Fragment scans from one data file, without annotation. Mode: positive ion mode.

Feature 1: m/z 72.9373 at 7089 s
43.018 Th / 6
44.049 Th / 4
45.034 Th / 28
55.935 Th / 100
72.937 Th / 96

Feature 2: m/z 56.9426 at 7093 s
42.034 Th / 4
54.937 Th / 2
56.942 Th / 100

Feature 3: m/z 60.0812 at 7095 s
42.034 Th / 3
43.019 Th / 13
44.050 Th / 100
45.058 Th / 29
60.081 Th / 11

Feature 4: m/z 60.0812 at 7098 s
43.018 Th / 15
44.050 Th / 100
45.058 Th / 37
60.081 Th / 11

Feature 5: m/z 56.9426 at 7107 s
40.019 Th / 7
41.025 Th / 3
56.942 Th / 100

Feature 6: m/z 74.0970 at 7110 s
44.050 Th / 36
45.058 Th / 6
46.065 Th / 100
74.097 Th / 22

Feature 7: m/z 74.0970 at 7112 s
44.050 Th / 40
45.058 Th / 5
46.066 Th / 100
74.096 Th / 16

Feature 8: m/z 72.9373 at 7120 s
41.039 Th / 2
43.018 Th / 7
43.033 Th / 3
44.013 Th / 2
44.050 Th / 3
45.034 Th / 12
55.935 Th / 100
57.035 Th / 3
72.937 Th / 85

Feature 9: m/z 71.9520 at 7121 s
41.040 Th / 3
42.034 Th / 27
44.050 Th / 5
44.172 Th / 1
55.055 Th / 4
55.957 Th / 5
56.050 Th / 12
57.059 Th / 2
70.063 Th / 2
71.952 Th / 100

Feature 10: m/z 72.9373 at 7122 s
44.013 Th / 4
44.050 Th / 4
44.996 Th / 3
45.034 Th / 16
45.052 Th / 3
46.066 Th / 6
55.935 Th / 89
72.937 Th / 100

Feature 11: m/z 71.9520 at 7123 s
42.034 Th / 16
44.050 Th / 46
44.074 Th / 1
44.296 Th / 1
44.325 Th / 1
55.958 Th / 25
56.051 Th / 16
57.058 Th / 13
71.952 Th / 100

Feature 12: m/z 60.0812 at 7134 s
42.035 Th / 7
43.018 Th / 7
43.030 Th / 5
44.050 Th / 100
45.058 Th / 50
60.081 Th / 23

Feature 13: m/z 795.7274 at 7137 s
46.065 Th / 3
85.101 Th / 4
95.085 Th / 9
135.115 Th / 4
240.242 Th / 4
266.259 Th / 3
321.279 Th / 3
495.439 Th / 48
496.443 Th / 86
497.449 Th / 9
521.456 Th / 59
522.458 Th / 88
523.469 Th / 22
524.475 Th / 43
525.482 Th / 4
549.487 Th / 30
550.490 Th / 100
551.493 Th / 8
577.519 Th / 28
578.522 Th / 74
579.524 Th / 5
795.726 Th / 26

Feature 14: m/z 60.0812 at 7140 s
43.019 Th / 9
44.050 Th / 100
45.058 Th / 42
60.081 Th / 24

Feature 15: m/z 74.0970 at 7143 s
44.050 Th / 27
45.057 Th / 5
46.065 Th / 100
74.096 Th / 20

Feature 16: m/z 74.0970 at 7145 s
42.033 Th / 2
44.050 Th / 48
45.058 Th / 6
46.066 Th / 100
74.097 Th / 22

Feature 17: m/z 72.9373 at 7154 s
41.039 Th / 5
43.017 Th / 4
43.034 Th / 3
43.054 Th / 6
44.013 Th / 3
44.048 Th / 4
44.998 Th / 4
45.034 Th / 18
55.054 Th / 4
55.935 Th / 78
55.959 Th / 2
57.033 Th / 2
72.937 Th / 100

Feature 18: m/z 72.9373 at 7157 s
41.040 Th / 8
43.000 Th / 2
43.018 Th / 11
44.013 Th / 7
44.999 Th / 2
45.034 Th / 14
54.947 Th / 2
55.935 Th / 71
56.049 Th / 4
56.935 Th / 2
72.937 Th / 100

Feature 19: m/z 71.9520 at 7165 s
44.050 Th / 28
44.184 Th / 1
55.053 Th / 4
55.934 Th / 5
55.957 Th / 13
56.049 Th / 8
56.426 Th / 1
57.058 Th / 7
71.952 Th / 100

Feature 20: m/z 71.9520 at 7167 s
40.300 Th / 2
40.374 Th / 2
41.039 Th / 5
42.035 Th / 4
44.050 Th / 25
55.934 Th / 3
55.956 Th / 6
57.058 Th / 8
70.065 Th / 8
71.952 Th / 100

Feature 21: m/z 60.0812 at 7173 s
41.038 Th / 5
42.033 Th / 3
43.019 Th / 5
44.050 Th / 100
45.057 Th / 34
60.082 Th / 18

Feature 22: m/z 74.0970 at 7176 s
44.050 Th / 56
45.058 Th / 4
46.065 Th / 100
74.097 Th / 24

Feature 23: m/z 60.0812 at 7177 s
42.034 Th / 2
43.018 Th / 8
43.029 Th / 2
44.050 Th / 100
45.058 Th / 32
60.082 Th / 18

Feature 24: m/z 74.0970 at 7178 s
44.050 Th / 28
45.058 Th / 6
46.066 Th / 100
74.097 Th / 21

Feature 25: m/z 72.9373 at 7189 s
41.039 Th / 9
43.019 Th / 15
45.034 Th / 39
46.067 Th / 6
55.934 Th / 89
72.937 Th / 100

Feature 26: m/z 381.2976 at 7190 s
61.040 Th / 9
73.036 Th / 3
130.085 Th / 13
139.076 Th / 10
153.990 Th / 4
156.865 Th / 5
174.998 Th / 3
193.082 Th / 3
206.854 Th / 3
214.876 Th / 4
215.901 Th / 3
229.197 Th / 8
233.893 Th / 3
240.076 Th / 4
263.973 Th / 6
267.855 Th / 3
295.190 Th / 9
308.254 Th / 4
334.796 Th / 4
349.062 Th / 3
349.232 Th / 5
381.297 Th / 100

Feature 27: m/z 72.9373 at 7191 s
41.038 Th / 3
42.035 Th / 6
43.018 Th / 6
45.034 Th / 11
55.935 Th / 100
72.937 Th / 90

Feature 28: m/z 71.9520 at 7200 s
42.034 Th / 27
44.050 Th / 36
55.934 Th / 9
56.050 Th / 10
57.338 Th / 1
71.952 Th / 100

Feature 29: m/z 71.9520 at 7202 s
40.037 Th / 1
42.035 Th / 19
44.051 Th / 37
55.053 Th / 2
55.935 Th / 8
55.957 Th / 27
56.048 Th / 6
57.056 Th / 4
70.065 Th / 4
71.952 Th / 100

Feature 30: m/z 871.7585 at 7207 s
67.053 Th / 5
71.086 Th / 6
81.070 Th / 5
121.101 Th / 4
149.131 Th / 4
245.224 Th / 3
311.260 Th / 3
312.260 Th / 4
571.471 Th / 10
572.475 Th / 20
573.486 Th / 55
574.489 Th / 100
575.502 Th / 16
576.507 Th / 14
599.501 Th / 34
600.506 Th / 80
601.513 Th / 15
602.521 Th / 10
836.719 Th / 4
854.729 Th / 35
855.735 Th / 8
871.756 Th / 71

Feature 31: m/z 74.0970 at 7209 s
44.050 Th / 28
45.058 Th / 5
46.066 Th / 100
74.096 Th / 19

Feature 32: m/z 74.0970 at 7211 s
44.050 Th / 30
45.058 Th / 6
46.066 Th / 100
74.097 Th / 26

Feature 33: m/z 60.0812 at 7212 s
43.018 Th / 10
44.050 Th / 100
45.058 Th / 34
60.081 Th / 22

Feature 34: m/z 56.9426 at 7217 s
55.935 Th / 100
56.049 Th / 7
56.233 Th / 1
56.582 Th / 1
56.942 Th / 37
56.965 Th / 11
57.053 Th / 5

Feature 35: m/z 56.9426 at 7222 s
55.935 Th / 100
56.050 Th / 18
56.149 Th / 1
56.942 Th / 39
56.965 Th / 14
57.052 Th / 2

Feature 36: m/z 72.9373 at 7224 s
41.039 Th / 8
43.018 Th / 18
45.034 Th / 42
46.065 Th / 4
55.935 Th / 94
72.937 Th / 100

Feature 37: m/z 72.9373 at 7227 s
42.034 Th / 3
43.018 Th / 7
45.035 Th / 14
45.058 Th / 3
46.064 Th / 3
55.935 Th / 100
72.937 Th / 74

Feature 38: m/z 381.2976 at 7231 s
57.072 Th / 13
67.052 Th / 11
73.038 Th / 10
74.096 Th / 13
85.011 Th / 10
112.989 Th / 5
113.094 Th / 5
121.050 Th / 14
127.074 Th / 5
190.892 Th / 5
201.925 Th / 7
204.874 Th / 4
233.222 Th / 4
249.070 Th / 4
264.094 Th / 10
280.090 Th / 5
287.003 Th / 8
325.210 Th / 6
326.104 Th / 4
333.048 Th / 13
335.193 Th / 4
381.298 Th / 100

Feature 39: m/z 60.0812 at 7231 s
43.019 Th / 12
44.050 Th / 100
45.057 Th / 19
60.081 Th / 12

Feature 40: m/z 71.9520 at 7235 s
40.059 Th / 2
40.971 Th / 7
41.040 Th / 5
42.034 Th / 15
43.019 Th / 11
43.055 Th / 9
44.050 Th / 19
55.054 Th / 1
55.935 Th / 4
55.957 Th / 12
71.952 Th / 100

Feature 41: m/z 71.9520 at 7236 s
40.089 Th / 1
41.038 Th / 1
42.034 Th / 12
44.050 Th / 24
55.933 Th / 3
55.957 Th / 27
56.049 Th / 6
57.059 Th / 2
70.064 Th / 1
71.952 Th / 100

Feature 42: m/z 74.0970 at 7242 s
44.050 Th / 32
45.058 Th / 4
46.066 Th / 100
74.097 Th / 22

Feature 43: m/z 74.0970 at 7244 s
44.050 Th / 34
45.058 Th / 3
46.066 Th / 100
74.097 Th / 21

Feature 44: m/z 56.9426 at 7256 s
55.935 Th / 100
56.028 Th / 1
56.050 Th / 12
56.943 Th / 39
56.964 Th / 3
57.053 Th / 2

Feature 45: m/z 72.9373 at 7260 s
41.038 Th / 3
43.018 Th / 11
44.050 Th / 3
45.034 Th / 20
55.935 Th / 100
56.964 Th / 6
72.937 Th / 94

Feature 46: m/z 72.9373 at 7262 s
41.039 Th / 4
43.018 Th / 3
43.035 Th / 2
44.978 Th / 3
45.034 Th / 27
45.053 Th / 5
55.054 Th / 6
55.935 Th / 96
57.058 Th / 5
72.937 Th / 100

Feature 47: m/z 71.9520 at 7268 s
40.032 Th / 2
42.033 Th / 3
44.050 Th / 40
55.208 Th / 1
55.934 Th / 7
55.957 Th / 18
57.057 Th / 6
71.952 Th / 100

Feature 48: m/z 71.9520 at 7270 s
40.577 Th / 1
42.033 Th / 13
44.050 Th / 20
55.053 Th / 3
55.933 Th / 6
55.958 Th / 20
55.980 Th / 1
56.025 Th / 3
56.050 Th / 16
57.056 Th / 3
71.952 Th / 100

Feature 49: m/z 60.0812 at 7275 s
43.017 Th / 6
43.030 Th / 3
43.036 Th / 3
43.054 Th / 2
44.050 Th / 100
45.058 Th / 27
60.081 Th / 27

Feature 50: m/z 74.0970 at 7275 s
44.050 Th / 33
45.057 Th / 5
46.066 Th / 100
74.097 Th / 22

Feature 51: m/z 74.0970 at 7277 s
44.050 Th / 34
45.058 Th / 4
46.066 Th / 100
74.097 Th / 22

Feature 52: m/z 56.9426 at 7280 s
55.935 Th / 100
56.049 Th / 2
56.942 Th / 34
56.964 Th / 22

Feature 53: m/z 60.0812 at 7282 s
43.018 Th / 13
43.028 Th / 4
44.050 Th / 100
45.058 Th / 24
60.081 Th / 15

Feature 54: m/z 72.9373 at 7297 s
42.033 Th / 3
43.018 Th / 4
44.050 Th / 3
44.997 Th / 3
45.034 Th / 16
55.935 Th / 74
56.051 Th / 2
72.937 Th / 100

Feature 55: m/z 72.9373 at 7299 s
41.040 Th / 3
43.019 Th / 8
44.012 Th / 3
45.034 Th / 11
45.054 Th / 4
55.935 Th / 80
57.034 Th / 4
57.055 Th / 2
72.937 Th / 100

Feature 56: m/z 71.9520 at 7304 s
40.257 Th / 1
42.035 Th / 10
44.050 Th / 12
55.934 Th / 2
55.957 Th / 20
55.986 Th / 1
56.179 Th / 1
57.058 Th / 7
63.597 Th / 2
70.063 Th / 4
71.952 Th / 100

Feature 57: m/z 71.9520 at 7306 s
41.038 Th / 2
42.034 Th / 16
44.051 Th / 14
55.935 Th / 5
55.958 Th / 7
71.952 Th / 100

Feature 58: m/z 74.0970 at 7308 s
44.050 Th / 32
45.058 Th / 9
46.066 Th / 100
74.097 Th / 26

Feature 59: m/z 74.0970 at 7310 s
44.050 Th / 30
46.066 Th / 100
74.097 Th / 16

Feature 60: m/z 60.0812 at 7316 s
43.029 Th / 3
44.050 Th / 100
45.058 Th / 42
60.081 Th / 20

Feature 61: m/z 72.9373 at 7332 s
41.038 Th / 6
43.018 Th / 13
43.034 Th / 4
45.034 Th / 5
55.935 Th / 100
58.061 Th / 3
72.937 Th / 93

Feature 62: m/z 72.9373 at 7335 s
41.039 Th / 9
44.050 Th / 6
45.034 Th / 27
55.935 Th / 85
72.937 Th / 100

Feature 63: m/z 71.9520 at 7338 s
40.041 Th / 1
41.039 Th / 5
42.034 Th / 9
44.050 Th / 15
55.934 Th / 14
55.956 Th / 4
57.056 Th / 5
70.064 Th / 10
71.952 Th / 100

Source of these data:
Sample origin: Homo sapiens
MS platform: 6545 Q-TOF LC/MS
Dose: 15 uL injection
Title: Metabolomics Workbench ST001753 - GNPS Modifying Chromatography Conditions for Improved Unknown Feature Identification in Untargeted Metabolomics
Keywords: GNPS
